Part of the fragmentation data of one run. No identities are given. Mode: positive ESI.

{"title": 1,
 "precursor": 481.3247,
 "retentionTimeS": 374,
 "mzs": [481.325, 437.262, 337.269, 397.269, 438.263, 175.150, 191.107, 341.205, 306.282, 313.215, 133.099, 432.247, 145.106, 184.070, 338.280, 449.250, 104.076, 357.278, 149.097, 467.267, 147.115, 135.113, 413.238, 395.208, 171.118, 264.172, 412.702, 450.256, 268.078, 451.243, 437.206, 447.253, 463.317, 110.063, 302.142, 468.253],
 "intensities": [999, 453, 124, 124, 123, 106, 94, 90, 87, 85, 85, 77, 76, 75, 60, 60, 58, 55, 54, 54, 54, 51, 51, 50, 48, 46, 46, 46, 45, 44, 44, 43, 43, 42, 42, 42]}

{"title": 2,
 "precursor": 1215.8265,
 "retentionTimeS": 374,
 "mzs": [823.539, 824.541, 821.526, 431.253, 825.541, 822.524, 415.280, 413.259, 416.283, 429.257, 824.470, 826.540, 430.246, 827.542, 432.258, 357.274, 807.566, 433.285, 821.459, 435.234, 808.577, 293.259, 823.406, 819.507, 414.278, 825.447, 427.204, 212.138, 433.217, 827.342, 602.287, 829.548, 542.158, 822.346, 888.432, 352.098],
 "intensities": [999, 772, 269, 185, 181, 117, 107, 100, 88, 65, 64, 60, 54, 52, 50, 50, 49, 47, 45, 43, 39, 37, 37, 32, 31, 31, 29, 28, 27, 24, 22, 22, 22, 22, 21, 20]}

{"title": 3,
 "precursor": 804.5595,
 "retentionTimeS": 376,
 "mzs": [413.264, 415.279, 414.269, 357.277, 433.290, 416.283, 410.324, 408.310, 358.280, 375.286, 409.314, 608.918, 608.425, 411.329, 607.422, 393.262, 434.290, 408.256, 437.188, 786.586, 411.211, 355.265, 409.257, 607.918, 376.293, 456.310, 409.226],
 "intensities": [999, 848, 267, 183, 153, 139, 103, 86, 64, 60, 49, 31, 30, 28, 26, 26, 24, 22, 22, 12, 12, 11, 11, 11, 11, 11, 11]}

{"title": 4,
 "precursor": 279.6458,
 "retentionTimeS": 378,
 "mzs": [184.073, 125.005, 240.100, 104.111, 216.980, 181.026, 190.964, 86.101, 167.023, 149.016, 162.951, 228.973, 135.121, 217.070, 79.060, 221.081, 258.046, 185.076, 119.088, 128.986, 136.938, 225.134, 163.112, 223.066, 231.089, 259.118, 172.948, 137.135, 229.097, 91.062, 107.095, 179.041, 146.998, 100.996, 260.913, 161.108],
 "intensities": [999, 479, 379, 311, 229, 186, 178, 175, 161, 159, 107, 106, 103, 100, 100, 98, 98, 96, 92, 91, 87, 85, 81, 81, 71, 71, 65, 61, 61, 60, 60, 57, 56, 54, 54, 54]}

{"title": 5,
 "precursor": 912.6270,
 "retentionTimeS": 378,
 "mzs": [184.074, 520.335, 521.346, 542.322, 185.078, 546.353, 543.315, 519.233, 437.192, 521.296, 517.349, 522.330, 547.345, 337.270, 517.300, 357.281, 383.331, 823.528, 251.200, 358.289, 519.287, 571.353, 519.356, 614.279, 421.888, 541.291, 517.261, 523.282, 104.112, 120.086, 449.157, 143.082, 100.910, 504.272, 498.333, 604.311],
 "intensities": [999, 576, 203, 87, 71, 59, 43, 41, 38, 33, 31, 30, 30, 26, 25, 25, 25, 24, 24, 23, 22, 22, 21, 21, 21, 21, 20, 20, 20, 19, 19, 19, 18, 18, 17, 17]}

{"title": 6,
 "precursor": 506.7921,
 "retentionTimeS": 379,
 "mzs": [355.260, 357.276, 266.034, 358.276, 415.275, 192.064, 356.268, 275.197, 135.123, 201.164, 504.378, 247.163, 284.042, 373.273, 147.116, 447.232, 413.247, 267.044, 245.154, 449.258, 227.177, 450.255, 209.157, 175.151, 205.124, 167.106, 262.189, 465.249, 109.105, 504.302, 181.126, 248.018, 221.156, 293.214, 190.104, 289.217],
 "intensities": [999, 843, 514, 349, 287, 192, 168, 129, 114, 109, 108, 107, 100, 100, 91, 87, 83, 79, 79, 77, 76, 75, 71, 67, 67, 65, 63, 63, 62, 62, 61, 60, 59, 59, 58, 58]}

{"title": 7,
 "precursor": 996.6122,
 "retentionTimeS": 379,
 "mzs": [604.323, 605.324, 192.066, 606.328, 193.067, 582.344, 620.286, 602.361, 583.342, 584.351, 601.357, 605.251, 607.318, 419.177, 415.279, 621.294, 208.059, 355.257, 194.070, 600.374, 565.319, 356.270, 546.327, 174.058, 530.321, 478.290, 507.263, 637.838, 214.056, 389.261, 357.255, 146.062, 589.328, 184.071, 561.245, 605.561],
 "intensities": [999, 414, 203, 84, 72, 39, 38, 34, 32, 26, 25, 19, 18, 18, 17, 16, 16, 16, 15, 14, 14, 13, 13, 13, 13, 13, 13, 12, 12, 12, 12, 11, 11, 11, 10, 10]}

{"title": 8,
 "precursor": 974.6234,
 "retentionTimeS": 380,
 "mzs": [192.066, 355.258, 604.324, 193.070, 582.340, 583.346, 373.269, 605.319, 564.325, 174.058, 146.061, 356.260, 561.380, 579.383, 546.310, 562.365, 565.336, 620.276, 543.355, 194.078, 214.050, 184.080, 606.319, 601.351, 898.292, 580.378, 507.254, 581.303, 103.080, 578.264, 546.355, 613.805, 579.296, 540.280, 415.281, 501.363],
 "intensities": [999, 213, 193, 171, 98, 71, 65, 61, 56, 48, 47, 40, 39, 38, 25, 23, 23, 22, 22, 21, 19, 18, 16, 15, 15, 15, 14, 14, 14, 13, 13, 13, 13, 12, 12, 12]}

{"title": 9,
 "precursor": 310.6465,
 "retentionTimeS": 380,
 "mzs": [266.033, 238.038, 230.010, 240.055, 248.023, 284.039, 220.028, 186.025, 222.041, 267.038, 147.118, 239.177, 249.022, 145.105, 187.151, 213.163, 133.106, 239.042, 258.066, 199.146, 135.118, 289.048, 184.010, 121.102, 293.210, 204.030, 119.091, 254.203, 183.118, 212.060, 227.140, 143.091, 185.145, 261.191, 109.108, 294.278],
 "intensities": [999, 306, 232, 187, 179, 177, 98, 97, 89, 88, 86, 70, 60, 59, 57, 55, 52, 51, 50, 48, 45, 44, 44, 43, 42, 41, 41, 41, 40, 39, 38, 38, 38, 37, 34, 34]}

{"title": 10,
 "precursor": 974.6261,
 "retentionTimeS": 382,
 "mzs": [192.066, 542.322, 355.259, 543.322, 193.071, 104.113, 604.316, 520.342, 582.338, 174.056, 564.340, 146.063, 521.346, 606.347, 356.267, 483.245, 175.055, 620.296, 373.273, 544.331, 192.015, 558.286, 415.210, 383.332, 605.331, 503.331, 583.338, 543.378, 561.377, 539.255, 647.694, 147.066, 337.241, 357.259, 416.270, 497.336],
 "intensities": [999, 455, 192, 162, 134, 103, 103, 102, 82, 72, 65, 59, 40, 34, 34, 33, 30, 29, 29, 29, 27, 25, 24, 23, 22, 20, 20, 18, 17, 17, 17, 17, 17, 17, 17, 17]}

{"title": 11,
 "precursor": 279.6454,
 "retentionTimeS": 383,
 "mzs": [184.075, 216.980, 104.112, 190.964, 125.004, 185.077, 228.977, 112.994, 198.967, 131.004, 154.944, 149.015, 86.101, 95.090, 136.936, 210.969, 172.954, 258.043, 246.992, 192.961, 180.960, 162.949, 257.103, 220.970, 181.026, 217.076, 115.980, 163.019, 109.107, 121.106, 167.027, 254.958, 234.994, 217.985, 231.967, 163.143],
 "intensities": [999, 420, 391, 360, 208, 178, 177, 177, 173, 156, 133, 131, 85, 82, 81, 80, 76, 72, 70, 67, 58, 58, 52, 51, 47, 46, 46, 46, 44, 43, 42, 41, 41, 40, 39, 34]}

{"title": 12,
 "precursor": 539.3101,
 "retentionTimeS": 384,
 "mzs": [483.247, 104.111, 484.249, 146.983, 184.075, 326.243, 502.323, 483.192, 338.278, 86.102, 439.223, 537.304, 337.271, 539.314, 480.472, 247.167, 473.190, 255.212, 480.990, 520.333, 475.320, 491.273, 337.230, 467.264, 509.775, 213.163, 205.117, 439.315, 156.082, 482.286, 503.326, 111.049, 239.144, 371.174],
 "intensities": [999, 466, 83, 78, 47, 31, 28, 27, 26, 25, 24, 19, 18, 18, 16, 16, 14, 13, 13, 13, 13, 12, 12, 12, 12, 12, 12, 11, 11, 11, 11, 11, 11, 10]}

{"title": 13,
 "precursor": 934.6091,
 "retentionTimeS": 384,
 "mzs": [542.321, 543.323, 104.112, 483.242, 484.245, 544.327, 192.065, 520.336, 502.342, 499.333, 497.305, 517.342, 545.332, 543.216, 521.347, 620.285, 293.207, 214.154, 437.240, 201.137, 174.060, 751.712, 483.327, 541.275, 350.192, 445.295, 372.155, 431.236, 564.292, 137.065, 199.138, 165.088, 541.356, 105.120, 104.095, 490.188],
 "intensities": [999, 393, 112, 85, 70, 67, 51, 38, 35, 30, 29, 26, 26, 26, 26, 24, 23, 22, 22, 21, 21, 20, 20, 20, 19, 18, 18, 18, 18, 17, 17, 17, 17, 16, 16, 16]}

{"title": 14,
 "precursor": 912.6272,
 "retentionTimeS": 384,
 "mzs": [520.338, 521.345, 542.324, 184.073, 104.109, 522.327, 484.250, 483.247, 192.067, 520.269, 391.231, 483.298, 439.242, 543.329, 109.103, 503.153, 506.385, 523.344, 199.111, 413.306, 539.181, 519.339, 357.279, 525.286, 383.229, 440.291, 528.353, 544.330, 163.140, 211.078, 215.162, 412.294, 484.306, 546.366, 497.318, 542.233],
 "intensities": [999, 379, 173, 131, 59, 54, 47, 46, 46, 43, 39, 38, 34, 30, 28, 27, 26, 26, 26, 26, 25, 24, 24, 24, 23, 23, 23, 23, 22, 22, 22, 22, 22, 22, 22, 22]}

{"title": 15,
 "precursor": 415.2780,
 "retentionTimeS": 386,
 "mzs": [353.197, 415.277, 335.190, 354.196, 106.054, 413.256, 241.110, 337.202, 245.112, 161.136, 373.219, 187.148, 107.090, 201.174, 135.115, 134.104, 385.233, 355.206, 351.168, 231.083, 109.103, 119.088, 170.998, 311.184, 336.197, 81.075, 319.194, 218.194, 160.124, 357.266, 259.110, 105.074, 413.291, 163.159, 253.062, 317.169],
 "intensities": [999, 601, 395, 216, 213, 207, 182, 148, 146, 143, 140, 132, 126, 116, 112, 102, 95, 94, 85, 81, 75, 75, 75, 75, 75, 74, 74, 73, 70, 70, 68, 67, 67, 66, 66, 65]}

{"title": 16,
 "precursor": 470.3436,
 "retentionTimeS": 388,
 "mzs": [85.033, 277.214, 470.348, 135.122, 144.105, 121.104, 161.134, 278.218, 95.090, 145.103, 147.120, 109.104, 107.090, 165.129, 137.101, 259.204, 159.119, 379.252, 93.074, 189.126, 149.135, 129.084, 175.142, 179.142, 249.223, 91.061, 133.105, 157.051, 105.076, 136.123, 111.083, 120.093, 173.133, 149.104, 163.121, 361.222],
 "intensities": [999, 904, 704, 590, 533, 518, 355, 317, 302, 275, 264, 243, 238, 225, 218, 196, 196, 195, 182, 163, 159, 149, 149, 143, 141, 140, 138, 135, 134, 119, 110, 109, 105, 105, 105, 105]}

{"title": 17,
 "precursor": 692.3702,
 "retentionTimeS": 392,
 "mzs": [692.367, 282.279, 116.071, 353.227, 395.279, 396.275, 215.178, 455.286, 553.262, 180.101, 353.269, 539.859, 415.276, 357.277, 361.202, 536.234, 363.179, 128.075, 689.371, 381.225, 123.082, 109.105, 358.848, 555.230, 673.403, 204.174, 363.242, 157.117, 191.102, 121.105, 131.091, 254.138, 178.061, 189.163, 299.148, 365.208],
 "intensities": [999, 128, 87, 77, 76, 70, 67, 64, 64, 62, 62, 62, 59, 56, 56, 55, 52, 51, 51, 47, 47, 46, 46, 46, 46, 45, 45, 45, 45, 44, 44, 43, 43, 43, 43, 42]}

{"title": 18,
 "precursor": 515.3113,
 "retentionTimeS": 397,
 "mzs": [459.244, 513.306, 104.112, 357.280, 460.241, 184.074, 449.265, 496.350, 451.296, 135.079, 146.986, 142.939, 227.198, 418.334, 497.306, 113.021, 480.283, 147.118, 199.156, 323.126, 396.190, 313.270, 149.089, 229.141, 230.040, 373.225, 426.207, 497.345, 207.138, 324.291, 251.189, 494.336, 123.081, 177.088, 181.084, 245.114],
 "intensities": [999, 276, 260, 171, 98, 89, 88, 84, 80, 70, 69, 68, 68, 65, 63, 62, 62, 60, 60, 58, 58, 56, 56, 56, 56, 55, 55, 55, 54, 54, 52, 52, 51, 50, 49, 49]}

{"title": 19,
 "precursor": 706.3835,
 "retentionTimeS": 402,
 "mzs": [706.386, 351.247, 644.003, 393.255, 704.391, 337.234, 379.196, 191.103, 227.107, 175.153, 189.160, 307.130, 102.072, 537.119, 96.054, 564.184, 133.083, 380.180, 333.277, 235.212, 337.153, 439.206, 184.077, 235.151, 354.201, 561.237, 251.005, 177.114, 349.222, 372.233, 218.119, 248.920, 309.246, 316.198, 598.655, 454.246],
 "intensities": [999, 80, 77, 73, 68, 60, 57, 54, 53, 52, 52, 51, 50, 49, 48, 48, 47, 47, 47, 46, 46, 45, 45, 45, 45, 45, 44, 43, 43, 43, 43, 43, 43, 43, 43, 42]}

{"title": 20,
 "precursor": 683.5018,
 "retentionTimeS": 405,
 "mzs": [683.502, 353.261, 351.247, 354.266, 681.482, 196.137, 276.197, 350.240, 431.252, 485.264, 589.243, 441.249, 186.150, 355.185, 306.262, 591.204, 214.141, 191.065, 373.034, 177.124, 184.069, 199.144, 280.227, 680.494, 357.297, 185.132, 194.060, 311.103, 448.078, 495.216, 625.326, 178.054, 187.110, 339.175, 641.184, 182.126],
 "intensities": [999, 69, 65, 30, 21, 20, 17, 17, 17, 15, 14, 14, 13, 13, 13, 13, 12, 12, 11, 11, 11, 11, 11, 11, 11, 11, 11, 10, 10, 10, 10, 10, 10, 10, 10, 10]}

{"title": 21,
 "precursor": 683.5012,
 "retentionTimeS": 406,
 "mzs": [683.505, 351.250, 353.259, 104.109, 681.465, 352.251, 280.233, 184.070, 393.258, 457.243, 681.416, 622.012, 381.190, 385.244, 485.259, 362.182, 263.229, 629.149, 175.152, 152.122, 429.293, 152.079, 255.080, 567.304, 167.072, 246.982, 432.240, 287.096, 348.132, 371.219, 391.181, 227.137, 203.124, 405.210, 281.093, 167.042],
 "intensities": [999, 43, 34, 22, 20, 18, 18, 16, 16, 16, 16, 15, 14, 13, 13, 12, 12, 12, 12, 11, 11, 11, 11, 11, 10, 10, 10, 10, 10, 10, 10, 10, 10, 10, 10, 10]}

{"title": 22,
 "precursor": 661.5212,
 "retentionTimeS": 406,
 "mzs": [279.232, 261.222, 297.240, 280.233, 95.091, 329.266, 243.210, 123.118, 161.135, 147.119, 155.111, 165.126, 109.105, 298.242, 179.144, 205.160, 311.253, 365.201, 293.245, 173.120, 104.109, 281.236, 195.142, 148.004, 330.273, 262.232, 333.202, 659.379, 84.087, 279.193, 177.165, 210.165, 151.150, 380.720, 502.221, 341.216],
 "intensities": [999, 306, 269, 183, 101, 98, 96, 79, 73, 65, 59, 56, 54, 53, 52, 48, 45, 43, 42, 42, 39, 37, 36, 33, 33, 32, 31, 30, 29, 29, 28, 28, 28, 28, 28, 27]}

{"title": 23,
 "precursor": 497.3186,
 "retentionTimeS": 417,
 "mzs": [497.321, 133.100, 121.107, 495.303, 105.077, 351.188, 181.023, 203.053, 357.285, 97.071, 184.079, 98.990, 257.178, 214.134, 278.077, 478.328, 249.163, 347.253, 394.832, 455.349, 199.150, 477.156, 207.099, 132.997, 193.134, 264.242, 425.110, 299.096, 457.329, 268.143, 338.254, 149.131, 163.116, 208.084, 385.189, 306.178],
 "intensities": [999, 110, 97, 95, 83, 82, 78, 78, 78, 75, 75, 68, 67, 63, 63, 63, 62, 62, 61, 58, 57, 57, 56, 55, 55, 55, 54, 52, 52, 51, 50, 50, 50, 50, 50, 49]}

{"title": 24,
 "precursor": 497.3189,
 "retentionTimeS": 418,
 "mzs": [497.319, 184.073, 413.192, 281.141, 333.265, 155.016, 355.184, 367.197, 151.073, 148.007, 241.141, 236.140, 277.087, 441.143, 125.003, 126.027, 329.245, 147.078, 104.111, 347.255, 162.137, 161.134, 466.258, 461.251, 365.267, 335.198, 329.186, 277.218],
 "intensities": [999, 318, 150, 135, 105, 90, 90, 86, 77, 77, 76, 74, 74, 72, 69, 67, 66, 62, 61, 59, 58, 57, 57, 56, 55, 54, 53, 52]}

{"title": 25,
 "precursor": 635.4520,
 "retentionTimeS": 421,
 "mzs": [355.215, 337.206, 356.216, 261.102, 373.227, 338.203, 339.200, 635.449, 351.185, 370.209, 130.060, 357.204, 350.236, 633.477, 257.077, 534.171, 349.235, 97.070, 341.199, 245.064, 262.104, 307.079, 235.208, 293.176, 369.200, 393.234, 452.248, 241.145, 193.125, 439.327, 632.363, 195.954, 265.069, 279.226, 351.153, 164.927],
 "intensities": [999, 462, 188, 157, 117, 90, 53, 46, 35, 30, 29, 29, 28, 28, 27, 27, 27, 26, 26, 25, 25, 25, 24, 24, 23, 23, 23, 23, 22, 22, 21, 21, 21, 21, 21, 21]}

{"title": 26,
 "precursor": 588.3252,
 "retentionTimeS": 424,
 "mzs": [214.047, 588.322, 299.138, 215.051, 180.102, 397.282, 464.216, 148.003, 537.343, 300.136, 321.243, 403.215, 133.089, 193.116, 139.115, 175.076, 303.180, 343.168, 151.119, 163.146, 481.286, 465.221, 107.092, 422.086, 162.086],
 "intensities": [999, 159, 129, 105, 42, 27, 20, 18, 17, 16, 14, 13, 13, 12, 12, 12, 12, 12, 12, 11, 11, 11, 10, 10, 10]}

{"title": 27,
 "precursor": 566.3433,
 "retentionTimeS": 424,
 "mzs": [146.063, 192.066, 174.056, 193.069, 357.277, 147.067, 175.057, 207.135, 261.187, 163.152, 175.150, 149.131, 358.284, 275.211, 147.116, 128.055, 140.068, 126.027, 249.186, 229.194, 201.164, 204.179, 212.098, 247.170, 223.015, 257.231, 301.219, 518.337, 193.122, 121.104, 323.138, 148.069, 216.009, 261.099, 165.169, 229.014],
 "intensities": [999, 484, 434, 107, 92, 77, 54, 53, 51, 51, 47, 41, 38, 37, 35, 35, 33, 33, 32, 32, 27, 27, 25, 24, 23, 23, 22, 22, 21, 21, 20, 20, 20, 20, 19, 19]}

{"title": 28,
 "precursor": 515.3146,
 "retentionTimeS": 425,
 "mzs": [515.315, 81.075, 353.264, 513.321, 203.101, 163.153, 295.147, 251.080, 497.303, 123.085, 95.016, 343.216, 218.123, 221.150, 99.050, 373.269, 227.188, 177.002, 188.150, 417.163, 459.257, 279.167, 302.896, 421.225, 275.130, 335.183, 323.113, 340.291, 183.056, 135.085, 208.070, 207.012, 311.186, 223.078, 344.193, 93.079],
 "intensities": [999, 134, 84, 78, 77, 73, 73, 69, 66, 62, 60, 58, 55, 54, 50, 50, 49, 48, 47, 47, 46, 45, 45, 45, 44, 44, 43, 43, 42, 41, 41, 40, 40, 39, 39, 39]}

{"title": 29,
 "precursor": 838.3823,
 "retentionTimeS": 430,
 "mzs": [838.384, 429.296, 430.300, 447.313, 371.289, 349.233, 358.230, 429.247, 372.287, 409.228, 431.301, 342.130, 435.222, 465.309, 176.991, 409.287, 432.315, 650.698, 244.131, 411.372, 211.095, 509.281, 663.206, 273.259, 109.026, 718.376, 235.175, 279.240, 433.276, 431.254, 191.133, 321.242, 205.137, 436.226],
 "intensities": [999, 980, 326, 120, 117, 82, 78, 76, 65, 63, 61, 60, 57, 57, 56, 56, 56, 55, 52, 52, 49, 49, 49, 48, 47, 47, 46, 46, 46, 45, 44, 44, 43, 43]}

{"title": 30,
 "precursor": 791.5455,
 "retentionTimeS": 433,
 "mzs": [451.271, 433.258, 452.272, 791.542, 359.292, 415.250, 434.265, 453.278, 399.292, 149.135, 181.125, 360.293, 163.148, 416.254, 474.280, 415.286, 249.185, 264.204, 137.135, 383.223, 357.280, 299.279, 175.099, 317.212, 173.131, 416.289, 455.256, 755.503, 203.176, 209.152, 400.288, 431.310, 384.236, 435.267, 87.054, 229.086],
 "intensities": [999, 284, 267, 265, 188, 157, 119, 62, 60, 51, 49, 47, 46, 44, 38, 37, 37, 33, 31, 30, 30, 28, 27, 27, 26, 26, 25, 24, 22, 22, 22, 21, 20, 20, 20, 20]}

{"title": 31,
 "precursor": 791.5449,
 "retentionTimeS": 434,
 "mzs": [451.272, 433.261, 452.278, 791.547, 319.226, 415.250, 317.206, 435.275, 416.280, 359.300, 412.251, 415.208, 415.303, 195.145, 494.317, 397.215, 535.255, 283.163, 457.281, 341.214, 369.247, 453.272, 467.269, 223.170, 148.004, 386.147, 395.180, 135.002, 163.152, 453.306, 270.975, 339.185, 160.143, 229.145, 166.137, 240.108],
 "intensities": [999, 370, 265, 240, 163, 151, 99, 69, 58, 55, 46, 46, 44, 41, 41, 40, 40, 38, 38, 37, 37, 37, 36, 36, 35, 34, 34, 34, 34, 34, 33, 33, 33, 33, 32, 32]}

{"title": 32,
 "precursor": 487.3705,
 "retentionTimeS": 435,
 "mzs": [487.373, 145.032, 338.270, 383.227, 131.084, 255.206, 161.136, 436.302, 117.037, 177.054, 173.132, 123.119, 86.102, 406.339, 169.056, 253.118, 407.165, 81.074, 91.058, 95.096, 235.035, 427.315, 401.253, 159.117, 209.128, 135.047, 337.272, 371.888, 97.032, 193.110, 301.144, 323.272, 435.224, 133.103, 154.123, 283.190],
 "intensities": [999, 113, 91, 90, 88, 86, 84, 82, 77, 73, 72, 65, 64, 63, 62, 62, 62, 61, 61, 61, 61, 61, 60, 59, 59, 58, 58, 58, 57, 56, 55, 55, 54, 53, 53, 52]}

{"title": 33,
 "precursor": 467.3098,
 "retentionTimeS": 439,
 "mzs": [467.308, 317.243, 318.244, 194.128, 422.270, 145.104, 421.269, 315.229, 351.182, 185.125, 127.110, 155.013, 95.090, 135.078, 296.218, 211.036, 126.071, 177.144, 187.144, 98.988, 183.141, 438.227, 121.101, 126.025, 249.115, 320.256, 254.192, 280.128, 337.183, 159.119, 180.073, 287.126, 177.056, 223.168, 324.148, 163.150],
 "intensities": [999, 477, 101, 56, 41, 34, 33, 30, 29, 28, 25, 25, 23, 22, 22, 21, 21, 21, 21, 21, 21, 21, 21, 21, 21, 21, 20, 20, 20, 20, 20, 20, 19, 19, 19, 19]}

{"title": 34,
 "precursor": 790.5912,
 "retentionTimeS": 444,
 "mzs": [467.312, 468.315, 466.303, 469.319, 346.275, 465.295, 349.236, 347.270, 323.254, 345.234, 283.262, 229.158, 317.243, 229.051, 227.196, 464.290, 465.175, 306.287, 193.124, 175.133, 201.107, 333.175, 135.080, 491.275, 674.457],
 "intensities": [999, 250, 123, 54, 52, 36, 25, 23, 22, 17, 17, 16, 16, 15, 13, 13, 13, 11, 11, 11, 11, 10, 10, 10, 10]}

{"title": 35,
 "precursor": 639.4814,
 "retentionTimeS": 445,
 "mzs": [357.229, 375.241, 339.220, 639.486, 358.235, 376.244, 340.218, 321.205, 377.247, 359.234, 346.271, 355.243, 339.145, 293.213, 109.104, 322.216, 380.253, 279.228, 341.218, 353.198, 209.083],
 "intensities": [999, 514, 513, 173, 145, 85, 81, 35, 34, 34, 29, 23, 22, 22, 13, 13, 12, 12, 12, 11, 11]}

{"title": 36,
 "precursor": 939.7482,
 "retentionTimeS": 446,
 "mzs": [639.485, 640.489, 641.496, 345.228, 357.236, 375.239, 542.245, 341.212, 637.470, 543.258, 640.383, 323.251, 467.316, 527.278, 495.294, 385.125, 353.200, 167.037, 635.465, 310.692, 339.229, 937.709, 233.171, 395.257, 479.301, 640.191, 642.501, 493.277, 461.266, 203.069, 391.209, 466.296, 641.362, 377.224, 504.266, 618.286],
 "intensities": [999, 398, 101, 57, 57, 50, 37, 33, 30, 30, 27, 25, 24, 24, 24, 19, 19, 18, 17, 16, 16, 16, 16, 16, 15, 15, 15, 15, 15, 15, 15, 15, 15, 14, 14, 14]}

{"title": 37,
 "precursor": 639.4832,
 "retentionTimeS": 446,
 "mzs": [357.227, 339.218, 375.241, 340.225, 358.230, 639.477, 376.241, 359.236, 542.250, 321.202, 293.203, 125.099, 209.086, 161.140, 346.258, 355.233, 124.129, 323.214, 331.226, 211.169, 184.074, 546.386, 327.166, 165.096, 153.132, 171.091, 469.351, 237.115, 147.103, 341.198, 97.107, 149.997, 189.173, 285.257, 475.309, 223.100],
 "intensities": [999, 506, 362, 138, 131, 120, 96, 41, 28, 27, 25, 24, 23, 22, 21, 21, 21, 21, 21, 20, 20, 19, 19, 19, 19, 19, 18, 18, 18, 18, 17, 17, 17, 17, 17, 16]}

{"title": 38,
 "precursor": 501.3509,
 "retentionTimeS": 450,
 "mzs": [501.356, 177.057, 499.328, 161.137, 312.838, 190.057, 89.067, 197.086, 101.062, 171.145, 337.271, 119.091, 300.683, 434.883, 466.828, 145.099, 341.223, 351.229, 412.355, 451.260, 238.155, 163.073, 207.058, 279.096, 499.375, 233.071, 267.092, 381.171, 386.936, 219.128, 227.179],
 "intensities": [999, 103, 86, 79, 78, 71, 59, 56, 55, 55, 54, 53, 53, 53, 53, 52, 52, 51, 50, 50, 49, 49, 47, 47, 47, 46, 46, 46, 46, 45, 45]}

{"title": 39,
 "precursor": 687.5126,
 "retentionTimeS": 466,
 "mzs": [333.237, 377.266, 334.241, 378.265, 191.128, 379.277, 335.248, 89.065, 103.082, 147.102, 337.204, 148.003, 117.087, 177.126, 133.088, 332.230, 115.077, 249.165, 560.354, 148.111, 205.140, 97.071, 596.774, 219.158, 304.951, 293.223, 370.899, 446.245, 381.210, 623.315, 123.119, 329.195, 381.343, 560.290, 199.057, 365.258],
 "intensities": [999, 319, 153, 62, 30, 23, 23, 22, 20, 18, 18, 18, 15, 15, 14, 14, 13, 13, 13, 13, 13, 12, 12, 12, 12, 12, 12, 12, 11, 11, 11, 10, 10, 10, 10, 10]}

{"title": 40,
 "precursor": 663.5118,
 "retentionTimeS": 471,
 "mzs": [377.266, 309.241, 378.267, 379.277, 310.242, 133.089, 661.477, 542.268, 205.145, 89.066, 373.229, 355.226, 527.286, 390.160, 450.182, 197.083, 308.895, 660.421, 166.057, 377.041, 393.200, 295.139, 337.263, 158.964, 202.121, 311.263, 244.149, 177.110, 376.248, 471.328, 328.184, 357.233, 361.231, 536.768, 251.131, 523.211],
 "intensities": [999, 263, 198, 90, 76, 39, 38, 37, 33, 27, 27, 26, 26, 25, 25, 25, 24, 24, 23, 23, 22, 21, 21, 21, 21, 21, 20, 20, 20, 20, 20, 20, 20, 20, 19, 19]}

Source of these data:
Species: Mus musculus
MS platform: maXis 4G
Extract: methanol-water (7:3)
Time: time point 1
Treatment: taurocholic acid gavage
Material: feces
Title: Bile acids gavage experiment
Accession: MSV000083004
